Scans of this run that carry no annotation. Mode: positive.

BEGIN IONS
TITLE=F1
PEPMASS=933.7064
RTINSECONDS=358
261.1011 9
319.1972 8
337.2068 50
338.2100 12
355.2168 100
356.2205 18
373.2279 12
635.4562 95
636.4602 37
637.4571 9
END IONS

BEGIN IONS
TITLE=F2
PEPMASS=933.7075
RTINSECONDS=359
243.0906 6
319.1936 10
337.2069 44
338.2078 7
355.2175 79
356.2195 13
373.2283 7
635.4558 100
636.4606 34
637.4631 9
END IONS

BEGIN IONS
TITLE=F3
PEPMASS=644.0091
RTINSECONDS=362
157.0106 9
207.0062 15
245.0149 9
249.8604 10
317.0632 26
331.9947 10
351.1161 10
361.2348 10
642.3060 12
644.0075 100
END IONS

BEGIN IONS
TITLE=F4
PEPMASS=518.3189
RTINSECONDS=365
104.1074 37
146.9844 19
184.0728 29
242.2892 12
314.2922 9
459.2508 42
460.2480 14
461.2604 8
515.3097 9
518.3214 100
END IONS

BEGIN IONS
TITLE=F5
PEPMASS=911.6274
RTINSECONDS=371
104.1058 18
126.1087 6
184.0701 8
210.9881 8
459.2547 8
507.1999 7
518.3172 9
665.1473 8
690.3232 7
911.6312 100
END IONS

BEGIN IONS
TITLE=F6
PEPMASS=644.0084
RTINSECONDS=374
207.0067 15
220.0403 26
229.0951 14
317.0643 21
341.3097 16
342.3129 13
640.4016 13
641.4273 24
642.4106 24
644.0125 100
END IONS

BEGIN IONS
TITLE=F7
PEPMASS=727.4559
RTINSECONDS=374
177.0103 3
182.1049 3
189.0542 4
376.7051 4
418.7590 6
418.8370 3
503.7017 3
578.9979 3
725.5626 4
727.4600 100
END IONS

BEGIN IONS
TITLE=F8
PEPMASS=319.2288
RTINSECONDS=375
84.0783 6
184.0760 5
217.1163 8
223.0295 6
223.1363 5
226.1250 6
271.2043 6
312.8932 8
317.2507 6
319.2246 100
END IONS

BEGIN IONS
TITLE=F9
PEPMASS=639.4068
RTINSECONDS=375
283.9176 6
303.1233 4
336.2865 4
337.1044 6
353.3194 4
391.1956 5
397.0448 5
544.2184 5
553.3095 5
639.4094 100
END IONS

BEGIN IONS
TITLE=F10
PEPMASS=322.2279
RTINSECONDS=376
112.0278 27
112.1389 6
121.0367 8
149.0147 9
217.1273 82
223.0491 7
285.1738 12
303.1854 21
320.2296 6
322.2294 100
END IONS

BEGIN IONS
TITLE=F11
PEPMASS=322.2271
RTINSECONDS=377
112.0260 78
113.0291 35
217.1291 100
250.9371 33
283.2612 36
285.1703 36
303.1669 71
304.1862 43
305.1518 36
322.2259 87
END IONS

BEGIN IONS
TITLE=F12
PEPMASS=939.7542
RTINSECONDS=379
321.2120 11
339.2220 46
340.2253 9
345.2391 16
357.2329 48
358.2364 10
375.2438 22
639.4879 100
640.4916 41
641.4942 10
END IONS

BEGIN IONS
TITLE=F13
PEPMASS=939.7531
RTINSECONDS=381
321.2108 6
339.2219 31
340.2258 7
345.2391 6
357.2330 34
358.2360 6
375.2427 16
639.4880 100
640.4924 41
641.4795 11
END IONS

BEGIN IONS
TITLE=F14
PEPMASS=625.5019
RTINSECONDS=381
322.2284 9
322.7288 5
323.2570 100
324.2602 22
325.2363 61
326.2403 10
393.9722 5
540.0062 6
622.0292 92
623.0323 29
END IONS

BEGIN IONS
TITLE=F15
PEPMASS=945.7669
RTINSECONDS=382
339.2220 86
340.2260 19
345.2396 73
357.2328 100
358.2348 25
375.2427 39
639.4874 92
640.4907 70
641.4697 86
642.4760 40
END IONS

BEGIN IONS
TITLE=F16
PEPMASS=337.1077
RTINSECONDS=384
84.9591 4
85.0824 5
108.0469 4
172.9548 3
228.9843 4
297.2012 4
301.2207 5
313.0903 5
333.1120 4
337.1046 100
END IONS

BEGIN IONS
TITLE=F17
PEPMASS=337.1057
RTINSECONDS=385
99.1151 3
124.0760 3
127.1185 5
149.0755 4
203.0530 4
242.1646 5
294.2166 4
319.2672 3
335.2997 3
337.1056 100
END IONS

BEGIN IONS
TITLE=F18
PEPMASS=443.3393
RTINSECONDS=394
132.9632 10
133.1046 11
139.1122 11
175.1488 10
215.1730 11
217.1656 11
298.1051 11
362.1223 11
441.3774 19
443.3399 100
END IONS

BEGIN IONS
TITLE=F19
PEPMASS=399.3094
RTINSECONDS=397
85.0273 9
115.9626 5
119.0884 6
133.9725 4
196.9715 6
268.1944 6
299.1883 12
310.2789 6
371.1771 5
399.3121 100
END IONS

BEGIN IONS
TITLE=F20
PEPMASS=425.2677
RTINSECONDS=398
85.0297 2
156.0130 2
220.0711 2
288.9345 3
296.8535 2
349.2317 2
368.2934 2
393.2357 2
395.2227 2
425.2676 100
END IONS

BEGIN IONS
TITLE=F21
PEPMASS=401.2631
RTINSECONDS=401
95.0892 6
126.0610 6
133.9646 6
149.0974 6
335.9838 8
336.9967 11
356.9869 7
395.3669 7
399.3077 90
401.2662 100
END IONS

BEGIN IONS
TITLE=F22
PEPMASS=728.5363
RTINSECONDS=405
337.2072 11
374.2601 34
374.7619 17
375.2615 5
377.2675 100
378.2700 14
551.3979 15
551.8991 10
552.4042 4
END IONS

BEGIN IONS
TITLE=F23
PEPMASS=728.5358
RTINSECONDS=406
337.2054 7
374.2597 28
374.7615 14
377.2675 100
378.2684 18
551.3985 9
551.8984 6
552.4000 4
END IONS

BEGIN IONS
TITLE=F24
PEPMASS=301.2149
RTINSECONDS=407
91.0560 5
123.1172 6
184.0715 6
187.2280 6
243.2166 5
249.0677 6
262.9838 5
266.2847 6
281.1462 6
301.2132 100
END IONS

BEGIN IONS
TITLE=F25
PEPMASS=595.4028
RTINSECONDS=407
317.1798 55
318.1859 14
335.1525 4
335.1909 100
336.1940 21
END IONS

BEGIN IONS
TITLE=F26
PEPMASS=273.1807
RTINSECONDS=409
82.0690 4
135.0360 4
135.0652 7
151.1198 4
161.0130 4
212.2181 11
216.9280 4
229.2198 6
248.2280 5
273.1819 100
END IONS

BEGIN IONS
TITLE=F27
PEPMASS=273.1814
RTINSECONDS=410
116.0014 4
127.0698 5
135.1133 4
177.1012 5
184.9940 4
199.8779 4
222.1365 15
249.2387 8
271.1725 7
273.1809 100
END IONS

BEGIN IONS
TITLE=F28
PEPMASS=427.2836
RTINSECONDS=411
85.0269 5
137.1286 3
185.0287 3
256.2675 2
325.2067 3
326.2153 2
337.2081 3
402.8202 3
425.2330 3
427.2834 100
END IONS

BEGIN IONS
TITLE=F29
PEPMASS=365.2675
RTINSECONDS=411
174.9927 27
200.0323 10
207.0134 9
216.0293 10
268.1022 11
333.2048 10
335.1849 10
344.1697 10
363.3315 15
365.2676 100
END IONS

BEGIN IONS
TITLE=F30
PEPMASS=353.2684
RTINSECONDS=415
80.9397 5
101.0422 5
184.0765 11
201.1241 3
204.1330 4
264.2722 5
294.1562 4
303.1997 4
331.3121 13
353.2669 100
END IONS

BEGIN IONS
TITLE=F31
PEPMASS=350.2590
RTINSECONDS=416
85.1028 6
112.0290 45
131.0009 5
149.0141 7
223.0543 6
231.1450 56
240.1553 5
313.2068 11
331.2174 17
350.2616 100
END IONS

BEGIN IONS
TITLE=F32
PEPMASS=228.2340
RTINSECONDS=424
83.0835 19
90.9794 11
97.0953 10
101.0378 10
149.0147 7
150.0142 6
152.0648 7
167.0220 23
225.0244 7
228.2352 100
END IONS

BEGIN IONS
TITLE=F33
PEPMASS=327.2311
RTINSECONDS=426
107.0845 12
109.1015 6
125.1240 6
135.1123 7
139.1086 6
142.0268 9
187.1131 6
237.2206 7
313.7015 9
327.2307 100
END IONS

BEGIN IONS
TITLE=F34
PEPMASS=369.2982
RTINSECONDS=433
153.1324 5
229.1978 5
280.2772 6
335.3064 5
339.2425 5
344.9699 7
367.1327 6
367.2780 6
367.3534 5
369.2979 100
END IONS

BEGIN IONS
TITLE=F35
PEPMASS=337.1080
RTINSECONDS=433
83.0850 3
119.0854 3
140.9875 6
179.9497 3
184.0715 4
185.0167 3
229.0417 3
265.2591 3
319.1952 4
337.1067 100
END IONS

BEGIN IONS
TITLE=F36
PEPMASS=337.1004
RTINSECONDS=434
126.9852 62
138.9920 51
142.9982 100
174.9952 51
181.0210 51
223.0248 63
267.0899 78
277.2134 52
335.1690 60
335.3479 83
END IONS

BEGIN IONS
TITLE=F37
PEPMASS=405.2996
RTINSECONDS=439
140.0699 10
169.0011 12
184.0710 9
245.0876 9
289.2566 8
319.1982 12
337.2073 28
403.2753 9
403.3256 12
405.2996 100
END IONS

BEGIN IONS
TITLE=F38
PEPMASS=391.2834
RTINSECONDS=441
155.0135 3
167.0434 3
179.0252 3
285.1534 3
294.0517 3
303.2323 3
304.2467 3
345.2128 10
374.3224 2
391.2839 100
END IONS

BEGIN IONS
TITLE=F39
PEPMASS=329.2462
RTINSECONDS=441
105.0717 19
119.0829 10
121.1061 15
131.0842 11
135.0797 10
248.1657 12
313.2558 15
326.8843 11
327.2978 18
329.2432 100
END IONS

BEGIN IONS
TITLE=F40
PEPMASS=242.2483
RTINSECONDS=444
84.0750 11
86.1038 11
123.0431 12
123.1186 11
137.0131 11
163.1509 8
196.1883 15
201.9717 8
214.1110 10
242.2506 100
END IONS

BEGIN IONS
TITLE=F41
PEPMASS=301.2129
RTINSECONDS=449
85.1011 2
103.0733 2
239.2370 4
240.2458 9
257.2504 6
258.2532 30
259.2567 5
276.2626 8
277.2712 2
301.2127 100
END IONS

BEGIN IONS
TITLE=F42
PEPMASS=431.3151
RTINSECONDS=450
103.0628 8
119.0903 7
120.0836 25
166.0890 24
189.0070 7
387.2518 6
404.0281 7
407.2240 6
428.3757 6
431.3122 100
END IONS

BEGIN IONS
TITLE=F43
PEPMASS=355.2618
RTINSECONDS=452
100.0777 7
128.0923 7
147.0878 7
195.0475 6
225.2256 7
262.9278 8
314.2950 7
331.3060 10
349.1925 9
355.2662 100
END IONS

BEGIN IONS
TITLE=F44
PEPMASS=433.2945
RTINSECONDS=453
120.0812 17
143.0211 4
166.0895 14
167.0900 9
411.8097 5
430.3332 6
430.9959 4
431.1593 5
431.3163 100
433.2939 89
END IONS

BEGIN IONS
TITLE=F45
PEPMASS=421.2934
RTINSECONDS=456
95.0839 5
160.1190 4
215.1430 4
341.1953 4
343.0279 5
365.0376 4
408.3003 4
409.3270 4
419.3554 6
421.2938 100
END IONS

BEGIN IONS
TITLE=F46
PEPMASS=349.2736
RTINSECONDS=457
147.9995 3
154.0449 3
169.0488 3
175.1097 3
184.0712 3
191.0327 4
191.1035 3
255.1189 3
331.1983 5
349.2733 100
END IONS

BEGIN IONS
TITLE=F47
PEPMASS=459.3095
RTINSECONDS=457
156.0426 7
310.3105 8
332.2095 10
337.2091 10
338.9312 7
439.0482 6
455.2691 7
457.2969 14
457.3904 10
459.3107 100
END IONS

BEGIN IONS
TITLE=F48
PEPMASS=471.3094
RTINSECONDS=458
104.9939 3
148.0053 2
151.0383 3
302.9553 2
313.2841 3
325.2147 3
406.3582 3
427.3173 2
469.2389 3
471.3107 100
END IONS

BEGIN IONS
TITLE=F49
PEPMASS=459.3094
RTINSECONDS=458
121.0824 5
148.0625 6
156.0681 6
193.1666 9
213.1106 6
363.3892 6
415.2916 9
457.2529 6
457.3275 100
459.3141 87
END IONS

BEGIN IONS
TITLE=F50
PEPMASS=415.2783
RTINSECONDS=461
123.0407 4
133.0057 7
174.9944 5
211.1593 4
305.1387 4
327.2005 5
327.2300 36
391.1497 4
399.3427 4
415.2784 100
END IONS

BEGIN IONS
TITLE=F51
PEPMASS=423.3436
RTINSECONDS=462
85.0277 30
155.0817 33
213.0794 32
310.1466 50
353.2452 41
361.1584 31
362.4496 32
365.2454 48
421.2174 36
421.2986 100
END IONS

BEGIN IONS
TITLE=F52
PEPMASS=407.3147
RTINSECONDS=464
81.0691 7
123.1144 6
159.1049 6
177.0152 5
184.0732 7
347.1859 8
363.1971 6
365.1780 6
399.3418 6
407.3160 100
END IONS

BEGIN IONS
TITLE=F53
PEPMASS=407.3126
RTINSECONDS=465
86.0950 9
135.1160 10
165.0924 9
195.0741 9
195.1207 10
199.0030 11
209.0783 11
335.3211 9
381.2068 22
407.3179 100
END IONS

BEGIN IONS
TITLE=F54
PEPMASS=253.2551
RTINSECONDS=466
85.0967 24
95.0835 100
96.0893 27
97.1021 17
139.1503 18
171.1722 18
184.8929 33
238.2527 20
242.0608 27
253.2583 64
END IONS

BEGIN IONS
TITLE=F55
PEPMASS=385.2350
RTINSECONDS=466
149.1308 11
157.1027 10
270.1173 11
293.2845 27
333.1945 11
365.3292 11
383.1503 12
383.2739 13
383.3215 17
385.2365 100
END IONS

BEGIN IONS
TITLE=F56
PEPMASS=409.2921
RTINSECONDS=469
135.1167 11
165.1669 7
239.9952 6
271.2450 8
295.0066 7
324.8063 8
341.0982 7
407.3079 16
407.3709 8
409.2926 100
END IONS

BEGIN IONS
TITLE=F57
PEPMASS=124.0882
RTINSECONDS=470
83.0573 4
124.0873 100
END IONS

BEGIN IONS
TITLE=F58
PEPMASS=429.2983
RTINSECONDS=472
120.0804 7
147.0376 14
226.9534 17
231.0553 6
238.2147 5
327.2253 56
371.1397 7
426.3931 6
427.3130 9
429.2966 100
END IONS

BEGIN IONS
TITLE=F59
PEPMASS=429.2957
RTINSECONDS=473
123.0503 7
147.0367 27
148.0426 5
166.0928 5
226.9530 7
327.2285 80
328.2275 23
342.2427 4
367.3213 6
429.2990 100
END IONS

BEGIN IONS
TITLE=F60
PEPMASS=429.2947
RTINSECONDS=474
147.0417 23
177.1032 6
203.0258 6
242.2811 7
327.2264 50
328.2380 8
345.8380 5
368.3268 6
427.2335 5
429.2952 100
END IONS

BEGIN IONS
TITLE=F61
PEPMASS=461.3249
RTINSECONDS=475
80.9460 9
215.1809 7
216.1254 8
285.2298 8
420.3501 7
425.7543 7
426.0037 8
449.9307 7
459.2308 9
461.3243 100
END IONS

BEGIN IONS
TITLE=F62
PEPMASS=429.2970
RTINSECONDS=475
112.1167 7
131.0712 9
138.9887 8
147.0350 14
166.0864 12
222.9771 8
226.9473 10
327.2294 19
427.3047 8
429.2961 100
END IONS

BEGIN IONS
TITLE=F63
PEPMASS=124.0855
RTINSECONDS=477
100.0271 3
101.9305 3
107.0600 4
116.9516 3
116.9765 3
124.0872 100
END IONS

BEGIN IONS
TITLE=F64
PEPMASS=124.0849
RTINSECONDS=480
83.9480 4
84.0410 3
116.9696 2
124.0869 100
END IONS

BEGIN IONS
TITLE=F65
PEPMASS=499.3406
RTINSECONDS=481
101.0697 3
140.0751 3
218.9160 2
329.2434 5
437.2785 3
453.2590 3
496.8539 3
497.2629 5
497.3286 4
499.3397 100
END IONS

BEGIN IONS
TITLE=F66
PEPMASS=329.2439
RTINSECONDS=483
89.0609 6
123.0444 6
169.0894 8
269.2874 9
285.1183 8
286.2892 15
304.2787 8
309.2448 6
327.3474 8
329.2444 100
END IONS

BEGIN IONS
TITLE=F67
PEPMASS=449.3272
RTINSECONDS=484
126.0940 5
147.0656 4
187.0257 5
201.0425 6
279.1585 5
377.2632 5
401.7333 5
446.9388 6
447.3977 4
449.3233 100
END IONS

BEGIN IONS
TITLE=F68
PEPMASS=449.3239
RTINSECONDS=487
167.0694 4
200.8650 6
205.1240 5
339.2932 13
376.2772 5
384.6909 5
392.3624 5
440.7787 5
447.3166 6
449.3228 100
END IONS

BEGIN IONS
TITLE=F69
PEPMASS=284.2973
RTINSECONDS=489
97.0684 54
97.1002 98
122.1052 61
137.1321 100
219.2080 63
247.2475 52
256.9024 48
261.8934 72
262.2233 70
277.3410 50
END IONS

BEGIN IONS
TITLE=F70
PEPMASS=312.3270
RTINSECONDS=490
88.0434 8
121.0891 7
137.1399 10
149.0607 8
192.1470 9
247.0249 7
265.2544 19
272.2929 8
273.1474 8
312.3295 100
END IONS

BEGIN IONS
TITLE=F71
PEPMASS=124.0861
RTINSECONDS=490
96.0796 2
124.0881 100
END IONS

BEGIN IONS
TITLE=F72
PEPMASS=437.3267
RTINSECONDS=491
90.9736 7
183.1028 6
264.2694 9
265.0865 6
265.1352 7
298.9884 10
376.3473 7
405.0233 6
427.7424 6
437.3253 100
END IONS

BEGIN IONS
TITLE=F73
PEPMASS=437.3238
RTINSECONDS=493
193.2014 10
243.1771 6
243.9394 6
300.9853 6
342.1127 6
378.3491 7
379.1877 6
390.9590 6
421.2705 6
437.3245 100
END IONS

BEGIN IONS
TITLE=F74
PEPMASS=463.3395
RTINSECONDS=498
80.9470 5
135.1184 5
207.9611 4
226.9539 4
395.2308 5
422.9565 6
447.4197 7
461.2462 6
461.3461 5
463.3393 100
END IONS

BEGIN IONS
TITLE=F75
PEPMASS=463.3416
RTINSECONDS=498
143.0746 7
158.9668 8
162.9060 15
166.1570 7
184.8813 10
274.8772 11
284.8106 8
445.3746 7
456.3138 7
463.3405 100
END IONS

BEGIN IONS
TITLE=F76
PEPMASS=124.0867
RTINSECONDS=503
115.9686 1
124.0872 100
END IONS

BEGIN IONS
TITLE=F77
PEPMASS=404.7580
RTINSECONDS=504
75.0067 64
117.9573 76
149.0189 73
184.1958 64
197.0869 100
221.1986 100
377.7505 97
386.7722 64
389.2538 79
394.7462 85
END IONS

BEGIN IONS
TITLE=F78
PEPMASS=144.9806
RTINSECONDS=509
121.9652 100
131.9630 10
144.9822 26
END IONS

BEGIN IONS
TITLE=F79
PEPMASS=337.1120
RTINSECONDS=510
81.0715 49
83.0854 58
97.0942 51
126.0282 54
184.8900 100
217.0435 45
222.8440 48
269.2638 51
326.9282 41
335.1530 85
END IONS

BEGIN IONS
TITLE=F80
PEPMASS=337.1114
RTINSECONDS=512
83.0878 100
127.1086 88
159.0990 76
179.0707 79
179.1788 67
206.8930 82
214.0957 79
236.8804 76
252.2491 73
267.2708 64
END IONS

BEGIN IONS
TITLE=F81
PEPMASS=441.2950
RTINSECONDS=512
128.9574 4
184.8871 8
187.1496 6
203.1793 4
226.9491 4
302.7996 4
339.2264 4
421.3558 6
438.3956 4
441.2990 100
END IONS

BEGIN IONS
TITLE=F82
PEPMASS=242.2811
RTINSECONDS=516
85.0915 72
95.0879 92
107.0622 72
116.9727 56
184.8790 100
228.9021 51
END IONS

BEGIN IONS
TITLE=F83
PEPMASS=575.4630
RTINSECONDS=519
107.0481 7
138.0552 10
145.0591 9
184.8867 13
200.9506 7
295.2232 19
347.3545 8
504.4437 7
573.4923 14
575.4655 100
END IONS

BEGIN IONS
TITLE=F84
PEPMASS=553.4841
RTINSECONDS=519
97.1002 16
111.1146 7
184.8898 12
190.9019 10
245.2267 11
298.3430 10
532.4916 10
550.6295 100
551.5126 9
551.6361 41
END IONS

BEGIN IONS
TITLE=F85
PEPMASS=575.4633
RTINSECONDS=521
251.1690 7
277.2166 10
282.2260 8
286.2201 8
321.2425 8
347.3149 7
571.3835 10
573.4664 17
573.4962 15
575.4616 100
END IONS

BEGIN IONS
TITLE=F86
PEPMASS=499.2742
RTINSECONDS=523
109.0271 10
117.0863 10
162.9067 10
179.1808 13
220.0696 10
327.3209 11
438.7940 11
449.7685 10
452.3331 11
499.2758 100
END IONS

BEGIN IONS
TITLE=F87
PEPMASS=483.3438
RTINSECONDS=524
85.0504 7
184.8881 6
202.0408 6
311.3153 7
351.1880 6
464.4440 8
480.3750 6
480.4576 6
480.5064 11
483.3467 100
END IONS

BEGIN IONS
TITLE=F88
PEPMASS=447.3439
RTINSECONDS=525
80.9454 8
140.0672 5
179.0860 4
201.1653 4
353.0991 4
433.7289 4
445.2387 11
445.3116 4
445.3620 6
447.3466 100
END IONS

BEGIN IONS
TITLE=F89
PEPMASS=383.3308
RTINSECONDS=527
97.0662 23
109.0671 13
123.1085 5
135.1180 5
166.1715 7
215.0828 5
216.1498 5
274.1449 5
338.3421 7
383.3340 100
END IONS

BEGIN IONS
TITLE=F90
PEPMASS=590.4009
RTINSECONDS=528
117.0952 14
184.8940 8
264.2700 26
558.5565 8
576.5707 14
587.3840 8
587.5504 72
588.5002 14
588.5547 42
590.3985 100
END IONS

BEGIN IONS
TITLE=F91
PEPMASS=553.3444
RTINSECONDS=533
497.2776 16
498.2785 8
550.6284 100
551.6333 44
END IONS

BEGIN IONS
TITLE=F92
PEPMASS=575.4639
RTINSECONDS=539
231.9466 14
254.2486 14
264.2689 100
265.2835 17
270.9746 22
277.2155 64
278.2165 14
295.2265 38
296.2281 20
302.1908 14
END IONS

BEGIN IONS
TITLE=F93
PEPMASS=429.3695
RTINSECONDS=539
80.9442 16
90.9743 25
109.1036 11
165.0915 52
175.1103 10
205.1208 16
226.9497 30
256.1108 9
373.3078 10
429.3750 100
END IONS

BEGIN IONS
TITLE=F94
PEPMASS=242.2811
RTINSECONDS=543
85.1020 5
133.9716 5
171.0146 5
175.0961 4
182.8997 4
194.1232 8
215.8959 5
242.2848 100
END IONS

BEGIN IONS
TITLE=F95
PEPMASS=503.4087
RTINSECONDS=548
120.0895 8
184.8970 10
221.0201 11
247.8860 12
388.8445 8
427.3677 8
437.3317 12
445.3975 11
501.3792 9
503.4112 100
END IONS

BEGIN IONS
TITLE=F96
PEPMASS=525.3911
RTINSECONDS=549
190.9025 20
208.9140 9
245.1523 27
298.3549 8
299.1959 8
325.2147 33
358.8199 9
522.5965 43
523.6033 26
525.3917 100
END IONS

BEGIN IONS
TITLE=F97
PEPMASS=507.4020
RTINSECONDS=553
236.2161 9
236.2428 40
252.2708 14
254.2469 14
264.2333 9
264.2688 100
282.2777 11
492.4793 76
493.4957 12
507.3969 30
END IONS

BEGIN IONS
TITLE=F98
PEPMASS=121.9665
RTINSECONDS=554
103.9549 13
121.9658 100
END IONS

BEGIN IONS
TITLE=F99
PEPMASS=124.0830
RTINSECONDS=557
81.0576 65
83.0613 93
84.0538 67
91.9644 100
107.0650 56
116.9729 33
119.9605 35
121.9718 43
END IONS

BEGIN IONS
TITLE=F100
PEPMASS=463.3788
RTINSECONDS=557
90.9735 9
158.9633 12
176.9824 3
226.9539 37
227.9679 3
267.1367 3
277.1279 3
392.8957 3
405.2772 3
463.3784 100
END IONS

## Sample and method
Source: Homo sapiens
Instrument: impact
Study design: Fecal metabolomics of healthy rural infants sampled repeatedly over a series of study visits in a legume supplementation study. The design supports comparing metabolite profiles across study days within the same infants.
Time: day 18
Extract: ethanol-water (9:1)
Material: feces
Clinical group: healthy
Method: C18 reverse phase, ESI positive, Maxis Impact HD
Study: Malawi Legume Study
Keywords: Stool, metabolomics
